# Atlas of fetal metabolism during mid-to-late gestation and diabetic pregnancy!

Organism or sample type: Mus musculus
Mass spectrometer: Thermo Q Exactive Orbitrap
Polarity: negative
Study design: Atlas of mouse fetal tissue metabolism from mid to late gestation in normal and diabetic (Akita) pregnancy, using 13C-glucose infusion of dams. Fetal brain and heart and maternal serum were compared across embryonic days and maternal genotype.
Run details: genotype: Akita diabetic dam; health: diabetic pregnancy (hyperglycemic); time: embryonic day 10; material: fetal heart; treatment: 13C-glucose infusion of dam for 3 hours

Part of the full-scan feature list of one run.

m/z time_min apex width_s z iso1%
363.971 6.86 6.4e4 16 - -
362.045 6.86 6.4e4 19 - -
313.040 6.86 6.2e4 13 - -
108.901 6.86 5.9e4 23 - -
361.974 6.86 5.6e4 19 - -
188.067 6.86 5.4e4 13 - -
252.941 6.86 5.2e4 13 - -
650.137 6.86 5.2e4 16 - -
195.015 6.86 5.0e4 29 - -
96.956 6.86 4.8e4 22 - -
110.898 6.86 4.7e4 26 - -
203.055 6.86 4.7e4 91 - -
347.102 6.86 4.6e4 22 - -
98.954 6.86 4.5e4 23 - -
135.049 6.86 4.4e4 29 - -
406.902 6.86 4.4e4 29 - -
417.178 6.86 4.4e4 23 - -
154.879 6.86 4.3e4 16 - -
202.010 6.86 4.2e4 13 - -
226.996 6.86 4.0e4 32 - -
288.139 6.86 3.8e4 22 - -
178.025 6.86 3.8e4 29 - -
291.065 6.86 3.8e4 16 - -
360.029 6.86 3.7e4 13 - -
166.974 6.86 3.5e4 13 - -
212.056 6.86 3.3e4 13 - -
136.862 6.86 3.1e4 32 - -
164.835 6.86 2.9e4 19 - -
167.836 6.86 2.7e4 22 - -
308.009 6.86 2.6e4 19 - -
229.071 6.86 2.6e4 100 - -
134.046 6.86 2.3e4 36 - -
190.035 6.86 2.3e4 35 - -
130.956 6.91 2.1e5 19 - -
249.056 6.91 1.9e5 19 1 19
193.012 6.91 1.8e5 19 - -
326.064 6.91 1.5e5 16 - -
209.066 6.91 1.4e5 23 - -
572.079 6.91 1.4e5 22 1 21
283.113 6.91 1.4e5 19 1 30
196.064 6.91 1.3e5 29 - -
150.885 6.91 1.2e5 22 - -
160.060 6.91 1.1e5 26 - -
320.101 6.91 9.0e4 35 - -
290.088 6.91 8.8e4 19 - -
132.867 6.91 8.5e4 35 - -
321.105 6.91 7.3e4 19 - -
220.937 6.91 7.2e4 22 - -
316.080 6.91 7.0e4 16 - -
326.113 6.91 6.9e4 19 - -
195.010 6.91 5.7e4 16 - -
263.075 6.91 5.5e4 16 - -
214.048 6.91 5.2e4 19 - -
249.047 6.91 4.9e4 19 - -
285.120 6.91 4.2e4 16 - -
362.027 6.91 3.7e4 19 - -
100.970 6.91 2.8e4 13 - -
219.087 6.91 2.8e4 16 - -
162.067 6.91 2.7e4 13 - -
184.014 6.91 2.3e4 26 - -
250.093 6.96 2.8e5 22 1 24
133.051 6.96 2.8e5 107 - -
181.028 6.96 2.4e5 32 - -
139.983 6.96 2.3e5 22 - -
257.054 6.96 2.0e5 23 1 24
308.098 6.96 1.8e5 19 - -
176.009 6.96 1.3e5 19 - -
286.070 6.96 1.3e5 19 1 31
184.060 6.96 1.0e5 54 - -
253.103 6.96 9.4e4 22 - -
256.113 6.96 8.7e4 22 - -
172.039 6.96 7.4e4 19 - -
321.001 6.96 7.1e4 19 - -
189.087 6.96 6.7e4 22 - -
321.049 6.96 5.3e4 19 - -
134.864 6.96 5.0e4 44 - -
292.089 6.96 5.0e4 16 - -
176.055 6.96 4.7e4 26 - -
338.062 6.96 4.6e4 19 - -
178.005 6.96 4.4e4 16 - -
211.973 6.96 4.0e4 13 - -
289.080 6.96 4.0e4 19 - -
252.066 6.96 3.3e4 22 - -
214.071 6.96 3.3e4 19 - -
216.087 6.96 3.2e4 35 - -
206.031 6.96 2.9e4 44 - -
99.007 6.96 2.7e4 80 - -
216.030 7.01 2.5e5 19 - -
199.804 7.01 2.2e5 16 - -
134.893 7.01 1.3e5 22 - -
192.050 7.01 1.1e5 19 - -
265.002 7.01 1.1e5 19 - -
267.000 7.01 9.4e4 19 - -
160.841 7.01 8.3e4 26 - -
216.050 7.01 8.1e4 26 - -
319.004 7.01 7.8e4 29 - -
96.957 7.01 7.2e4 19 - -
96.994 7.01 6.0e4 29 - -
360.087 7.01 3.5e4 22 - -
72.992 7.01 3.3e4 29 - -
